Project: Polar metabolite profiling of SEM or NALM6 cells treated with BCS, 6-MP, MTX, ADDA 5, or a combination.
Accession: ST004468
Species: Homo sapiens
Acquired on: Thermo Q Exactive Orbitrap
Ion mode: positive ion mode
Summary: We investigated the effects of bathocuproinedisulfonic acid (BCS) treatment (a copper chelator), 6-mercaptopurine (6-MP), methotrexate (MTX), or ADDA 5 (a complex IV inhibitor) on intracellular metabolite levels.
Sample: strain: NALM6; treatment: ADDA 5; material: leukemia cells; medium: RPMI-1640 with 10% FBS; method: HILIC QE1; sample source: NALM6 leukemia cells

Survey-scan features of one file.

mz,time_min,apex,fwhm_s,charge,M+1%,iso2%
207.097,7.85,1.2e5,23,-,-,-
119.045,7.85,8.8e4,15,-,-,-
706.009,7.88,6.2e5,18,1,42,16
147.069,7.88,5.8e5,16,-,-,-
243.097,7.88,4.8e5,24,-,-,-
73.790,7.88,3.2e5,15,-,-,-
195.122,7.88,3.0e5,43,-,-,-
461.357,7.88,2.9e5,31,-,-,-
73.789,7.88,2.2e5,15,-,-,-
332.561,7.88,2.1e5,13,-,-,-
582.988,7.88,2.1e5,23,-,-,-
503.230,7.88,1.8e5,19,-,-,-
164.066,7.88,1.6e5,29,-,-,-
428.036,7.88,1.3e5,16,-,-,-
521.196,7.88,1.2e5,10,-,-,-
732.551,7.88,1.1e5,13,-,-,-
298.127,7.88,9.7e4,18,-,-,-
359.371,7.88,9.4e4,21,-,-,-
282.116,7.88,9.4e4,18,-,-,-
686.097,7.91,2.8e5,13,-,-,-
386.162,7.91,2.6e5,24,-,-,-
158.096,7.91,2.4e5,394,-,-,-
542.067,7.91,2.0e5,13,-,-,-
124.125,7.91,1.8e5,18,-,-,-
330.336,7.91,1.0e5,29,-,-,-
200.183,7.91,1.0e5,50,-,-,-
197.103,7.91,1.0e5,23,-,-,-
195.135,7.91,7.3e4,13,-,-,-
205.191,7.93,2.8e5,29,-,-,-
338.156,7.93,1.6e5,26,-,-,-
239.148,7.93,1.4e5,21,-,-,-
147.055,7.93,1.3e5,53,-,-,-
198.148,7.93,1.3e5,18,-,-,-
445.977,7.93,1.2e5,23,-,-,-
112.075,7.93,1.1e5,29,-,-,-
226.159,7.93,7.8e4,10,-,-,-
169.058,7.96,6.3e5,10,-,-,-
130.044,7.96,5.2e5,11,-,-,-
437.092,7.96,2.6e5,29,-,-,-
147.090,7.96,2.0e5,13,-,-,-
147.065,7.96,2.0e5,18,-,-,-
184.180,7.96,2.0e5,34,-,-,-
789.129,7.96,1.5e5,8,-,-,-
130.088,7.96,1.5e5,13,-,-,-
182.165,7.96,1.5e5,23,-,-,-
159.051,7.96,1.5e5,19,-,-,-
163.071,7.96,1.4e5,23,-,-,-
354.227,7.96,1.3e5,31,-,-,-
787.602,7.96,1.3e5,32,-,-,-
115.123,7.96,1.3e5,21,-,-,-
397.202,7.96,1.1e5,19,-,-,-
132.056,7.96,1.1e5,14,-,-,-
237.163,7.96,1.0e5,21,-,-,-
166.108,7.99,3.6e5,16,-,-,-
124.049,7.99,3.6e5,15,-,-,-
138.066,7.99,3.1e5,106,-,-,-
147.123,7.99,2.8e5,16,-,-,-
124.095,7.99,2.5e5,27,-,-,-
169.985,7.99,1.5e5,13,-,-,-
180.065,7.99,1.2e5,34,-,-,-
274.055,7.99,1.2e5,31,-,-,-
150.026,7.99,8.7e4,13,-,-,-
124.071,7.99,7.6e4,18,-,-,-
133.060,8.01,6.7e5,5,-,-,-
251.036,8.01,4.4e5,10,-,-,-
167.048,8.01,4.0e5,14,-,-,-
130.042,8.01,3.7e5,14,-,-,-
147.086,8.01,3.3e5,19,-,-,-
130.058,8.01,2.0e5,10,-,-,-
222.060,8.01,2.0e5,34,-,-,-
307.113,8.01,1.8e5,19,-,-,-
143.048,8.01,1.5e5,10,-,-,-
350.156,8.01,1.3e5,39,-,-,-
147.059,8.01,1.1e5,10,-,-,-
219.061,8.04,7.7e5,18,-,-,-
201.050,8.04,7.6e5,18,-,-,-
110.027,8.04,7.6e5,11,-,-,-
132.054,8.04,6.2e5,16,-,-,-
143.056,8.04,5.8e5,11,-,-,-
148.003,8.04,4.8e5,14,-,-,-
231.097,8.04,4.7e5,29,-,-,-
131.047,8.04,3.6e5,18,-,-,-
183.040,8.04,3.5e5,19,-,-,-
108.011,8.04,2.3e5,10,-,-,-
281.061,8.04,1.8e5,29,-,-,-
456.059,8.04,1.6e5,29,-,-,-
344.073,8.04,1.5e5,16,-,-,-
153.029,8.04,1.2e5,16,-,-,-
274.091,8.04,1.1e5,24,-,-,-
91.724,8.04,1.0e5,11,-,-,-
135.101,8.04,9.4e4,40,-,-,-
424.107,8.04,8.3e4,19,-,-,-
147.084,8.07,5.1e5,16,-,-,-
130.054,8.07,4.0e5,18,-,-,-
130.056,8.07,3.2e5,11,-,-,-
351.103,8.07,1.8e5,19,-,-,-
152.034,8.07,1.3e5,26,-,-,-
229.199,8.07,1.0e5,34,-,-,-
80.049,8.07,1.0e5,18,-,-,-
476.069,8.09,1.8e5,16,-,-,-
473.119,8.09,1.8e5,8,-,-,-
416.066,8.09,1.5e5,22,-,-,-
369.066,8.09,7.0e4,11,-,-,-
626.978,8.12,3.0e5,24,1,32,-
306.081,8.12,2.7e5,39,-,-,-
365.082,8.12,2.0e5,18,-,-,-
419.111,8.12,1.7e5,31,-,-,-
361.123,8.12,1.5e5,32,-,-,-
171.040,8.12,1.5e5,31,-,-,-
301.113,8.12,1.5e5,8,-,-,-
179.027,8.12,1.5e5,32,-,-,-
486.070,8.12,1.4e5,11,-,-,-
130.090,8.12,1.4e5,11,-,-,-
100.039,8.12,1.4e5,64,-,-,-
295.113,8.12,1.4e5,37,-,-,-
421.107,8.12,1.3e5,32,-,-,-
320.097,8.12,1.1e5,19,-,-,-
410.072,8.12,1.1e5,11,-,-,-
313.011,8.12,1.0e5,14,-,-,-
337.076,8.12,9.9e4,14,-,-,-
292.113,8.12,9.8e4,19,-,-,-
209.076,8.15,7.3e5,16,-,-,-
361.182,8.15,7.2e5,16,1,15,-
394.078,8.15,6.5e5,18,-,-,-
166.071,8.15,6.0e5,19,-,-,-
146.980,8.15,5.6e5,21,-,-,-
382.042,8.15,5.3e5,14,-,-,-
375.040,8.15,4.0e5,19,-,-,-
146.044,8.15,3.9e5,29,-,-,-
384.042,8.15,3.0e5,13,-,-,-
277.102,8.15,3.0e5,21,-,-,-
259.092,8.15,2.8e5,19,-,-,-
199.021,8.15,2.8e5,14,-,-,-
334.076,8.15,2.5e5,16,-,-,-
335.081,8.15,2.3e5,32,-,-,-
308.097,8.15,2.1e5,21,-,-,-
323.108,8.15,2.0e5,24,-,-,-
389.011,8.15,2.0e5,16,-,-,-
396.113,8.15,2.0e5,24,-,-,-
106.086,8.15,1.7e5,39,-,-,-
362.107,8.15,1.6e5,37,-,-,-
188.055,8.15,1.6e5,27,-,-,-
430.064,8.15,1.6e5,13,-,-,-
393.081,8.15,1.6e5,14,-,-,-
435.019,8.15,1.5e5,13,-,-,-
380.118,8.15,1.4e5,45,-,-,-
141.029,8.15,1.3e5,14,-,-,-
370.086,8.15,1.3e5,14,-,-,-
430.108,8.15,1.3e5,8,-,-,-
381.170,8.15,1.2e5,29,-,-,-
145.060,8.15,1.1e5,37,-,-,-
223.092,8.15,1.1e5,14,-,-,-
312.092,8.15,1.1e5,31,-,-,-
292.066,8.15,1.1e5,14,-,-,-
310.076,8.15,1.0e5,18,-,-,-
537.190,8.15,1.0e5,19,-,-,-
399.033,8.15,9.8e4,16,-,-,-
245.113,8.15,9.3e4,11,-,-,-
124.082,8.17,7.2e5,27,-,-,-
113.023,8.17,2.1e5,19,-,-,-
287.087,8.17,1.8e5,31,-,-,-
344.097,8.17,1.6e5,32,-,-,-
335.060,8.17,1.5e5,18,-,-,-
376.086,8.17,1.4e5,16,-,-,-
250.055,8.17,1.2e5,21,-,-,-
388.108,8.17,9.8e4,10,-,-,-
194.065,8.20,7.0e5,21,-,-,-
384.076,8.20,7.0e5,16,1,16,-
386.092,8.20,5.9e5,14,-,-,-
234.060,8.20,5.7e5,27,-,-,-
370.097,8.20,5.3e5,14,-,-,-
353.071,8.20,5.2e5,14,-,-,-
352.087,8.20,2.7e5,21,-,-,-
363.114,8.20,2.4e5,13,-,-,-
391.047,8.20,2.4e5,22,-,-,-
377.087,8.20,2.0e5,18,-,-,-
332.060,8.20,1.9e5,19,-,-,-
367.050,8.20,1.6e5,21,-,-,-
356.081,8.20,1.5e5,19,-,-,-
317.049,8.20,1.3e5,14,-,-,-
391.017,8.20,1.0e5,10,-,-,-
214.032,8.20,1.0e5,10,-,-,-
315.033,8.20,8.9e4,11,-,-,-
141.018,8.23,7.5e5,24,-,-,-
215.066,8.23,7.4e5,14,-,-,-
153.077,8.23,7.0e5,263,-,-,-
220.081,8.23,6.2e5,21,-,-,-
232.042,8.23,5.5e5,13,-,-,-
230.065,8.23,5.5e5,19,-,-,-
291.082,8.23,5.4e5,19,-,-,-
210.060,8.23,5.3e5,19,-,-,-
334.089,8.23,5.2e5,42,-,-,-
248.076,8.23,4.4e5,21,-,-,-
351.043,8.23,4.4e5,13,-,-,-
197.055,8.23,4.0e5,13,-,-,-
129.018,8.23,3.9e5,24,-,-,-
190.071,8.23,3.6e5,21,-,-,-
236.076,8.23,3.6e5,26,-,-,-
337.030,8.23,3.4e5,14,-,-,-
537.040,8.23,3.4e5,16,-,-,-
95.012,8.23,3.4e5,19,-,-,-
324.092,8.23,3.1e5,29,-,-,-
366.066,8.23,3.1e5,16,-,-,-
88.039,8.23,3.0e5,11,-,-,-
399.012,8.23,3.0e5,14,-,-,-
296.097,8.23,2.9e5,26,-,-,-
257.076,8.23,2.7e5,29,-,-,-
333.044,8.23,2.7e5,18,-,-,-
483.108,8.23,2.6e5,10,-,-,-
318.080,8.23,2.6e5,19,-,-,-
216.050,8.23,2.5e5,34,-,-,-
316.064,8.23,2.4e5,22,-,-,-
230.027,8.23,2.3e5,14,-,-,-
311.050,8.23,2.3e5,10,-,-,-
365.105,8.23,2.1e5,14,-,-,-
238.092,8.23,2.1e5,19,-,-,-
349.087,8.23,2.1e5,14,-,-,-
200.055,8.23,2.0e5,31,-,-,-
181.990,8.23,2.0e5,53,-,-,-
261.108,8.23,1.9e5,34,-,-,-
389.032,8.23,1.8e5,19,-,-,-
320.060,8.23,1.7e5,14,-,-,-
447.104,8.23,1.7e5,6,-,-,-
261.071,8.23,1.7e5,19,-,-,-
209.055,8.23,1.6e5,14,-,-,-
314.983,8.23,1.6e5,10,-,-,-
276.998,8.23,1.6e5,13,-,-,-
251.095,8.23,1.6e5,21,-,-,-
405.113,8.23,1.6e5,8,-,-,-
252.071,8.23,1.5e5,21,-,-,-
331.076,8.23,1.5e5,18,-,-,-
265.102,8.23,1.5e5,32,-,-,-
237.006,8.23,1.5e5,13,-,-,-
402.087,8.23,1.5e5,19,-,-,-
350.107,8.23,1.5e5,26,-,-,-
159.028,8.23,1.4e5,16,-,-,-
334.124,8.23,1.4e5,14,-,-,-
412.088,8.23,1.4e5,24,-,-,-
111.007,8.23,1.4e5,14,-,-,-
338.071,8.23,1.3e5,18,-,-,-
272.087,8.23,1.3e5,10,-,-,-
495.091,8.23,1.3e5,6,-,-,-
322.112,8.23,1.3e5,14,-,-,-
187.023,8.23,1.3e5,10,-,-,-
289.054,8.23,1.3e5,18,-,-,-
395.027,8.23,1.2e5,8,-,-,-
244.081,8.23,1.2e5,14,-,-,-
552.099,8.23,1.1e5,8,-,-,-
348.091,8.23,1.1e5,13,-,-,-
300.070,8.23,1.1e5,13,-,-,-
354.102,8.23,1.0e5,14,-,-,-
122.071,8.23,9.4e4,22,-,-,-
347.058,8.23,9.2e4,16,-,-,-
168.011,8.23,8.9e4,26,-,-,-
317.097,8.23,8.7e4,14,-,-,-
392.081,8.23,8.7e4,8,-,-,-
315.081,8.23,8.6e4,14,-,-,-
287.039,8.23,8.3e4,11,-,-,-
227.066,8.26,4.7e5,10,-,-,-
111.066,8.26,4.3e5,26,-,-,-
303.082,8.26,3.4e5,13,-,-,-
277.055,8.26,2.9e5,21,-,-,-
400.072,8.26,2.8e5,18,-,-,-
267.060,8.26,2.0e5,11,-,-,-
349.039,8.26,1.7e5,14,-,-,-
375.051,8.26,1.7e5,19,-,-,-
125.093,8.26,1.7e5,58,-,-,-
203.073,8.26,1.6e5,21,-,-,-
345.042,8.26,1.5e5,11,-,-,-
375.103,8.26,1.2e5,11,-,-,-
255.059,8.26,1.1e5,6,-,-,-
199.071,8.26,1.1e5,18,-,-,-
235.092,8.28,1.6e5,24,-,-,-
361.085,8.28,1.6e5,24,-,-,-
181.060,8.28,1.5e5,42,-,-,-
251.087,8.28,1.0e5,19,-,-,-
375.091,8.28,9.8e4,19,-,-,-
305.049,8.28,9.7e4,18,-,-,-
196.081,8.28,8.5e4,11,-,-,-
104.070,8.31,5.8e5,19,-,-,-
290.097,8.31,5.0e5,10,-,-,-
393.102,8.31,4.8e5,11,-,-,-
508.109,8.31,4.7e5,13,-,-,-
249.071,8.31,4.3e5,16,-,-,-
178.071,8.31,4.2e5,21,-,-,-
172.060,8.31,4.1e5,18,-,-,-
339.103,8.31,3.3e5,21,-,-,-
381.113,8.31,3.3e5,16,-,-,-
224.076,8.31,3.0e5,31,-,-,-
231.061,8.31,2.8e5,21,-,-,-
74.023,8.31,2.1e5,14,-,-,-
377.118,8.31,1.9e5,11,-,-,-
364.123,8.31,1.8e5,35,-,-,-
285.069,8.31,1.6e5,11,-,-,-
366.102,8.31,1.5e5,14,-,-,-
274.103,8.31,1.2e5,19,-,-,-
166.049,8.31,1.1e5,39,-,-,-
165.065,8.31,1.1e5,10,-,-,-
320.108,8.31,1.0e5,13,-,-,-
498.108,8.36,4.0e5,10,-,-,-
124.050,8.36,2.5e5,24,-,-,-
222.028,8.39,3.4e5,21,-,-,-
252.107,8.39,2.9e5,13,-,-,-
340.087,8.39,2.2e5,35,-,-,-
176.055,8.39,2.0e5,43,-,-,-
302.097,8.39,1.7e5,27,-,-,-
178.122,8.39,1.6e5,16,-,-,-
80.049,8.39,1.5e5,18,-,-,-
87.044,8.39,1.3e5,10,-,-,-
229.199,8.39,1.0e5,8,-,-,-
663.452,8.39,1.0e5,32,-,-,-
227.102,8.39,9.8e4,11,-,-,-
148.068,8.42,6.0e5,18,-,-,-
131.034,8.42,4.5e5,18,-,-,-
389.120,8.42,3.6e5,13,-,-,-
338.118,8.42,3.2e5,16,-,-,-
148.011,8.42,3.1e5,11,-,-,-
85.028,8.42,3.0e5,10,-,-,-
391.097,8.42,3.0e5,14,-,-,-
148.050,8.42,2.7e5,10,-,-,-
86.096,8.42,2.0e5,10,-,-,-
317.082,8.42,1.7e5,6,-,-,-
91.723,8.42,1.2e5,39,-,-,-
200.183,8.42,1.1e5,147,-,-,-
395.160,8.44,1.5e5,16,-,-,-
180.050,8.47,3.5e5,16,-,-,-
72.068,8.47,3.5e5,24,-,-,-
99.074,8.47,2.8e5,31,-,-,-
124.077,8.47,2.5e5,23,-,-,-
203.113,8.47,1.4e5,21,-,-,-
156.042,8.47,1.4e5,14,-,-,-
152.016,8.47,1.3e5,89,-,-,-
168.084,8.47,1.2e5,40,-,-,-
228.232,8.47,1.2e5,185,-,-,-
147.091,8.47,1.0e5,21,-,-,-
384.113,8.47,8.7e4,16,-,-,-
184.139,8.50,3.9e5,26,-,-,-
112.050,8.50,3.8e5,121,-,-,-
161.082,8.50,1.1e5,24,-,-,-
202.108,8.52,1.4e5,40,-,-,-
143.045,8.52,1.3e5,89,-,-,-
117.065,8.52,1.2e5,24,-,-,-
234.148,8.52,1.1e5,40,-,-,-
323.108,8.52,8.9e4,8,-,-,-
110.057,8.55,5.1e5,13,-,-,-
184.008,8.55,3.3e5,18,-,-,-
241.081,8.55,2.8e5,18,-,-,-
238.044,8.55,2.7e5,13,-,-,-
102.091,8.55,2.3e5,32,-,-,-
548.228,8.55,1.8e5,11,-,-,-
381.170,8.55,1.4e5,24,-,-,-
421.108,8.55,1.3e5,29,-,-,-
232.092,8.55,1.1e5,18,-,-,-
184.062,8.58,6.5e5,23,-,-,-
120.102,8.58,5.7e5,18,-,-,-
198.051,8.58,3.2e5,14,-,-,-
242.126,8.58,3.0e5,11,-,-,-
195.122,8.58,2.6e5,26,-,-,-
399.129,8.58,1.9e5,13,-,-,-
461.206,8.58,1.9e5,37,-,-,-
150.076,8.58,1.4e5,13,-,-,-
340.027,8.58,1.4e5,24,-,-,-
194.084,8.58,1.2e5,6,-,-,-
187.080,8.58,1.2e5,16,-,-,-
240.107,8.58,1.1e5,19,-,-,-
189.087,8.58,8.9e4,10,-,-,-
436.222,8.58,8.2e4,16,-,-,-
184.085,8.60,3.6e5,19,-,-,-
345.105,8.60,2.5e5,13,-,-,-
189.196,8.60,2.2e5,6,-,-,-
338.156,8.60,1.3e5,68,-,-,-
118.050,8.60,1.3e5,60,-,-,-
162.067,8.60,1.2e5,10,-,-,-
335.081,8.60,1.0e5,18,-,-,-
163.111,8.63,6.7e4,8,-,-,-
124.123,8.66,3.2e5,13,-,-,-
178.108,8.66,3.0e5,136,-,-,-
126.087,8.68,1.2e5,42,-,-,-
285.069,8.68,1.1e5,6,-,-,-
88.075,8.71,7.3e5,150,-,-,-
350.071,8.71,7.3e5,26,1,15,-
518.256,8.71,5.7e5,18,1,36,-
96.044,8.71,4.7e5,26,-,-,-
298.096,8.71,3.9e5,24,-,-,-
281.139,8.71,3.9e5,32,-,-,-
438.220,8.71,3.4e5,18,-,-,-
506.256,8.71,2.9e5,18,-,-,-
691.137,8.71,2.4e5,14,-,-,-
251.185,8.71,2.1e5,8,-,-,-
164.066,8.71,2.0e5,26,-,-,-
722.508,8.71,2.0e5,15,-,-,-
244.081,8.71,1.9e5,21,-,-,-
710.116,8.71,1.9e5,8,-,-,-
147.055,8.71,1.8e5,26,-,-,-
463.118,8.71,1.8e5,14,-,-,-
553.998,8.71,1.6e5,26,-,-,-
115.039,8.71,1.6e5,31,-,-,-
117.102,8.71,1.5e5,82,-,-,-
239.148,8.71,1.5e5,26,-,-,-
179.063,8.71,1.5e5,113,-,-,-
